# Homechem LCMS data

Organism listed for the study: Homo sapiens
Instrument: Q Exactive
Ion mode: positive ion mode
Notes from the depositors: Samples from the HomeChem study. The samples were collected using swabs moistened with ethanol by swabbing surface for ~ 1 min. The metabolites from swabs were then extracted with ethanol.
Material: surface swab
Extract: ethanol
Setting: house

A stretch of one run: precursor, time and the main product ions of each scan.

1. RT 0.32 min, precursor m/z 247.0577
|M/Z|I|
|:-:|:-:|
|98.975|61|
|119.019|27|
|129.003|27|
|131.019|61|
|143.001|48|
|145.034|30|
|147.014|60|
|155.019|68|
|157.035|48|
|159.014|78|
|173.012|53|
|173.029|73|
|175.045|37|
|187.045|31|
|192.985|50|
|206.966|27|
|219.017|100|
|237.028|75|

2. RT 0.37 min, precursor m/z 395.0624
|M/Z|I|
|:-:|:-:|
|119.019|14|
|127.024|13|
|143.019|15|
|145.034|42|
|159.050|22|
|169.034|100|
|171.050|14|
|181.034|26|
|187.045|86|
|189.024|24|
|199.045|32|
|213.024|30|
|231.035|40|
|275.025|93|
|275.060|33|
|287.024|38|
|289.076|12|
|293.035|13|

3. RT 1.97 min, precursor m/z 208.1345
|M/Z|I|
|:-:|:-:|
|91.054|3|
|94.065|2|
|119.049|5|
|134.096|4|
|138.054|2|
|147.044|79|
|149.059|4|
|149.096|3|
|150.100|5|
|151.062|3|
|152.070|2|
|162.054|2|
|162.090|11|
|180.101|4|
|190.085|12|
|190.121|4|
|208.132|100|

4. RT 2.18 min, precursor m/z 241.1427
|M/Z|I|
|:-:|:-:|
|93.070|11|
|95.049|99|
|95.085|13|
|99.044|100|
|109.065|33|
|121.064|11|
|123.080|79|
|135.080|14|
|137.096|15|
|141.091|23|
|153.091|15|
|163.112|23|
|165.091|36|
|177.090|13|
|181.085|16|
|205.122|25|
|223.132|21|
|241.141|79|

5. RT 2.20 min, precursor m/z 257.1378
|M/Z|I|
|:-:|:-:|
|99.044|11|
|105.070|22|
|109.065|5|
|123.080|5|
|125.060|7|
|126.127|7|
|132.065|8|
|133.065|54|
|137.060|100|
|137.096|7|
|163.075|8|
|165.091|32|
|175.075|7|
|183.101|8|
|193.086|20|
|239.089|7|
|239.126|6|
|240.159|8|

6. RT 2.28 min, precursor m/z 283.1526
|M/Z|I|
|:-:|:-:|
|93.070|4|
|95.049|5|
|99.044|19|
|99.080|5|
|109.065|6|
|123.080|5|
|137.096|4|
|159.116|4|
|165.091|6|
|183.101|7|
|187.111|5|
|189.090|4|
|205.122|10|
|207.101|5|
|225.110|7|
|247.133|12|
|265.143|44|
|283.151|100|

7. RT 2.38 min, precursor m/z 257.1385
|M/Z|I|
|:-:|:-:|
|81.034|17|
|95.049|17|
|95.085|17|
|97.065|14|
|99.044|39|
|101.060|17|
|105.070|27|
|112.075|17|
|119.086|35|
|133.065|53|
|137.060|100|
|137.096|35|
|147.080|15|
|165.091|49|
|193.086|38|
|199.096|21|
|229.098|49|
|239.089|17|

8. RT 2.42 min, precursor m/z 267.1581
|M/Z|I|
|:-:|:-:|
|97.065|19|
|99.044|37|
|101.060|17|
|107.085|19|
|109.065|19|
|111.080|18|
|121.101|19|
|123.080|26|
|125.060|34|
|149.096|31|
|167.107|22|
|189.127|25|
|191.107|30|
|207.137|15|
|209.117|100|
|231.137|18|
|249.149|36|
|267.157|99|

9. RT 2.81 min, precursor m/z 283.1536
|M/Z|I|
|:-:|:-:|
|93.070|22|
|95.049|39|
|99.044|78|
|107.085|22|
|109.065|37|
|111.080|46|
|119.085|24|
|123.042|30|
|123.080|39|
|125.096|26|
|137.096|22|
|155.070|29|
|161.096|22|
|205.122|36|
|207.101|36|
|225.112|100|
|247.133|46|
|265.142|96|

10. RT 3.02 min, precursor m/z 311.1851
|M/Z|I|
|:-:|:-:|
|93.070|35|
|95.049|30|
|95.085|28|
|97.065|24|
|99.044|41|
|107.085|39|
|109.065|46|
|123.080|41|
|125.060|48|
|125.096|71|
|145.101|27|
|149.096|30|
|151.075|28|
|153.091|25|
|165.091|39|
|209.117|33|
|275.164|31|
|311.181|100|

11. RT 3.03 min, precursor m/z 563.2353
|M/Z|I|
|:-:|:-:|
|86.097|6|
|101.070|3|
|163.038|5|
|167.069|4|
|218.192|3|
|225.925|4|
|227.059|17|
|245.069|62|
|254.257|3|
|263.080|29|
|285.084|3|
|289.120|6|
|301.095|100|
|319.106|61|
|337.722|4|
|372.207|4|
|524.399|4|
|563.239|18|

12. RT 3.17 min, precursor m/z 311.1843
|M/Z|I|
|:-:|:-:|
|95.049|18|
|95.085|30|
|97.065|22|
|99.044|19|
|107.085|28|
|109.101|21|
|121.101|25|
|123.080|24|
|125.060|74|
|125.096|41|
|149.096|19|
|163.111|32|
|181.121|25|
|191.106|18|
|209.117|92|
|275.163|17|
|293.174|21|
|311.182|100|

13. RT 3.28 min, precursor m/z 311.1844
|M/Z|I|
|:-:|:-:|
|93.070|14|
|95.086|15|
|97.065|13|
|107.085|20|
|109.065|14|
|109.101|14|
|111.080|22|
|121.101|18|
|123.080|16|
|125.060|33|
|125.096|25|
|139.075|14|
|149.096|18|
|163.112|16|
|167.107|48|
|209.117|34|
|293.174|19|
|311.182|100|

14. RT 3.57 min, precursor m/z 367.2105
|M/Z|I|
|:-:|:-:|
|93.070|17|
|95.049|16|
|95.086|15|
|99.044|39|
|107.085|15|
|109.065|19|
|111.080|15|
|123.080|17|
|125.096|24|
|135.080|14|
|139.075|17|
|149.096|13|
|163.039|75|
|165.091|17|
|167.070|15|
|188.070|17|
|349.199|27|
|367.209|100|

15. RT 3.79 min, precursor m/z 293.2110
|M/Z|I|
|:-:|:-:|
|93.070|36|
|95.085|28|
|99.080|32|
|105.070|43|
|107.085|87|
|119.085|31|
|123.080|77|
|125.096|58|
|127.112|100|
|147.117|35|
|149.096|58|
|155.106|40|
|165.127|32|
|175.148|43|
|189.127|71|
|193.158|41|
|275.200|42|
|293.208|50|

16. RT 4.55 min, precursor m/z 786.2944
|M/Z|I|
|:-:|:-:|
|85.065|19|
|149.023|100|
|167.034|6|
|203.071|2|
|215.069|4|
|233.080|12|
|251.091|41|
|269.101|8|
|353.160|9|
|399.107|3|
|417.118|6|
|483.165|15|
|501.173|10|
|547.123|4|
|631.179|2|
|649.186|2|
|733.243|3|
|751.252|15|

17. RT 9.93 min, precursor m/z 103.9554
|M/Z|I|
|:-:|:-:|
|78.997|12|
|82.056|9|
|92.000|9|
|97.008|100|
|103.956|22|
